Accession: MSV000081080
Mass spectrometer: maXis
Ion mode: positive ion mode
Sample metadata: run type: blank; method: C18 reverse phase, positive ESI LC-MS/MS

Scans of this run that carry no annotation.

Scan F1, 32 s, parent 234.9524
108.145:15 110.072:13 133.043:11 138.962:16 155.004:14 157.013:11 160.907:11 162.932:13 176.936:11 180.918:17 198.931:21 200.948:12 201.925:13 213.935:11 216.938:32 216.975:12 219.946:12 234.951:100

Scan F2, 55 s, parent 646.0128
99.075:8 373.857:7 388.876:7 403.149:7 425.217:7 426.850:8 431.392:7 435.834:8 458.563:9 501.800:7 509.601:7 523.344:9 553.710:8 563.757:7 600.755:7 622.024:7 644.011:100 646.020:12

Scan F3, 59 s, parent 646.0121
84.045:13 226.097:10 299.166:10 300.013:10 307.939:11 331.224:14 336.881:9 372.862:10 385.816:11 428.836:11 445.310:11 451.837:10 462.449:9 479.550:10 484.329:9 511.335:9 518.810:10 644.011:100

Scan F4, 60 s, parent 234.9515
106.971:11 120.084:10 141.939:10 141.958:11 150.963:13 158.927:12 174.991:16 180.921:29 184.969:20 187.023:10 188.961:10 191.941:10 194.949:10 198.932:28 208.921:10 211.959:11 216.943:15 234.950:100

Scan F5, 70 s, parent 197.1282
78.985:13 86.058:13 106.992:20 121.099:16 125.109:14 138.960:14 140.959:24 143.950:18 152.949:19 154.074:27 156.965:64 157.960:16 158.972:17 174.977:100 175.972:21 176.981:43 192.984:39 194.989:28

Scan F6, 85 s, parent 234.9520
79.063:15 120.994:11 127.868:15 132.951:11 134.940:12 150.965:11 160.907:11 168.974:12 173.960:11 178.946:12 180.936:12 186.966:10 193.055:10 194.963:12 198.931:19 199.932:16 216.940:22 234.952:100

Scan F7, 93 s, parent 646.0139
326.907:8 333.246:8 341.244:9 389.245:8 410.844:8 420.246:8 422.900:8 429.845:8 442.048:10 443.365:8 447.847:8 488.376:8 491.297:8 502.125:11 529.136:10 571.158:9 644.008:100 644.099:8

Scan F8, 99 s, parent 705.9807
427.889:11 439.823:12 464.242:9 473.557:8 500.274:13 508.897:11 514.779:11 531.764:11 580.455:9 584.808:10 588.742:11 602.029:20 612.925:10 622.029:10 644.013:100 645.003:23 665.958:9 668.006:9

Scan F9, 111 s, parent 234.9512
84.960:9 114.951:9 123.036:9 135.943:11 156.983:9 174.983:9 175.135:17 184.091:9 184.977:14 185.071:9 192.958:9 195.054:8 196.964:9 198.932:13 200.039:9 200.954:8 216.942:18 234.952:100

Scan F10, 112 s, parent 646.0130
334.364:8 406.741:10 435.850:7 448.844:7 452.503:10 460.847:8 467.429:9 493.277:7 495.071:7 501.461:11 532.015:7 555.817:10 568.756:8 575.766:8 586.732:10 607.116:10 644.008:100 644.102:10

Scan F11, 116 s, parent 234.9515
82.066:14 95.083:12 120.079:12 122.968:18 140.931:12 144.033:11 152.961:13 168.926:14 169.037:14 169.927:11 174.981:12 176.980:12 191.952:14 198.932:32 202.071:12 212.964:13 216.940:23 234.951:100

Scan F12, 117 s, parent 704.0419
227.051:11 236.860:11 277.286:10 352.865:13 377.907:12 395.019:11 424.819:11 477.554:13 495.806:10 548.883:11 569.857:10 583.784:10 589.702:14 629.049:15 644.010:100 644.079:11 645.005:21 664.660:10

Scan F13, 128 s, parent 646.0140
311.188:7 331.216:7 392.857:8 414.839:7 452.753:7 472.869:12 473.267:8 480.748:8 482.803:8 487.817:7 488.819:7 507.794:9 531.804:11 539.834:8 569.918:7 592.805:7 644.009:100 646.005:7

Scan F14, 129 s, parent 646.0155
148.946:11 156.993:9 196.116:8 277.962:9 350.297:8 351.373:8 390.862:8 392.837:8 404.943:8 415.779:8 416.302:9 429.840:8 468.324:8 469.822:9 487.984:9 566.862:9 611.763:8 644.008:100

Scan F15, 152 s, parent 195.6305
98.062:22 98.984:17 107.048:25 118.967:18 120.954:38 124.112:27 126.042:27 136.943:21 138.961:36 152.959:37 154.074:48 156.966:55 169.132:22 172.949:19 172.970:23 174.977:100 175.945:17 176.976:17

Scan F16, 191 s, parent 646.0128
136.927:9 257.085:10 370.906:10 420.842:9 426.850:9 430.666:10 434.992:11 435.896:13 436.182:10 468.871:11 470.823:11 475.931:11 489.862:10 504.864:11 524.309:9 558.304:9 597.748:10 644.010:100

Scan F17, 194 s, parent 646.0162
144.064:12 331.216:12 357.864:12 365.376:15 412.038:12 418.813:18 421.441:12 440.791:13 463.801:12 487.831:12 488.156:12 498.253:15 511.087:12 542.240:12 548.106:12 602.013:14 623.036:12 644.008:100

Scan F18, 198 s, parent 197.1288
84.958:13 98.060:10 120.950:20 124.112:15 138.955:27 140.962:15 143.056:14 154.070:16 156.964:30 157.941:13 158.970:14 170.959:20 174.974:100 175.971:22 175.978:17 176.979:47 179.047:10 192.980:17

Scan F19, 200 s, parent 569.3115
118.066:12 137.020:10 262.980:11 271.924:10 297.357:14 313.001:11 362.372:12 390.956:18 397.941:11 398.167:11 435.253:11 447.153:10 449.822:11 458.835:10 458.912:10 462.821:10 523.216:11 569.314:100

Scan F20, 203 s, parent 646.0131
211.163:11 252.159:11 256.110:11 371.799:12 447.876:11 451.907:15 459.857:13 475.744:11 488.336:16 496.461:11 502.343:12 504.841:11 523.330:11 523.448:12 573.098:11 615.615:14 644.012:100 644.104:12

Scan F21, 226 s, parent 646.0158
186.002:13 188.112:14 195.077:14 239.157:13 254.078:13 258.988:13 311.178:13 326.009:13 366.870:15 394.344:13 486.532:13 487.519:14 492.130:16 496.315:13 498.949:13 515.790:13 614.727:14 644.007:100

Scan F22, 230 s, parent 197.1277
108.051:13 115.955:12 120.952:24 134.088:13 138.954:35 139.955:23 140.961:12 151.118:11 152.949:12 154.074:32 155.073:11 156.961:54 156.998:12 158.999:11 165.827:13 170.959:13 174.972:100 192.987:22

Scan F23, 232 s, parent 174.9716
50.038:11 97.075:13 97.960:15 105.999:9 120.084:14 134.046:12 134.943:17 138.972:11 141.009:11 143.025:10 153.951:11 155.056:11 156.964:20 158.979:12 161.112:13 166.144:10 170.963:11 174.972:100

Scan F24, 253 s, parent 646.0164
129.101:17 136.074:15 148.081:15 175.031:14 242.074:14 248.949:15 262.135:14 308.934:16 341.226:18 410.088:14 432.462:14 452.339:14 541.776:14 548.791:15 557.393:16 562.761:14 644.007:100 646.017:17

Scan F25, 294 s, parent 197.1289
95.089:11 109.044:10 119.932:11 125.116:11 138.952:30 142.029:11 147.004:13 148.980:12 154.073:17 154.940:11 155.066:10 156.962:43 170.966:27 174.973:100 176.973:17 179.950:11 181.063:11 192.982:13

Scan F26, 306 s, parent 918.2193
84.041:41 110.073:52 120.081:58 129.100:100 136.073:44 185.126:64 215.137:53 244.148:40 244.195:45 261.087:48 315.134:42 407.170:45 434.167:39 460.246:46 470.193:51 566.205:63 637.220:43 840.469:42

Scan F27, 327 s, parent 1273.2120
120.081:15 129.106:12 138.055:8 165.103:20 243.131:10 259.106:16 261.127:100 262.129:29 263.121:10 276.138:16 277.148:11 309.114:9 343.234:8 389.215:14 390.230:7 426.168:8 703.399:9 1273.226:7

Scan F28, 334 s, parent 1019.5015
86.092:58 120.080:100 129.102:67 159.075:28 187.075:38 187.144:30 197.127:44 201.091:30 228.132:29 260.122:34 261.129:40 263.105:28 326.175:29 360.157:28 390.189:28 437.158:29 467.247:30 566.190:76

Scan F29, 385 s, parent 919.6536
86.096:100 129.100:91 157.045:58 171.111:68 185.094:54 227.099:56 261.122:88 301.141:65 352.182:63 405.219:60 417.711:57 461.792:53 512.369:78 529.220:53 551.243:53 659.652:74 660.332:65 785.730:53

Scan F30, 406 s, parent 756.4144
86.095:56 129.102:53 136.059:37 148.043:36 173.129:24 176.038:100 201.123:58 219.074:35 229.064:32 229.122:28 243.150:40 244.093:37 247.072:31 375.132:25 408.156:25 472.148:52 482.263:25 490.159:45
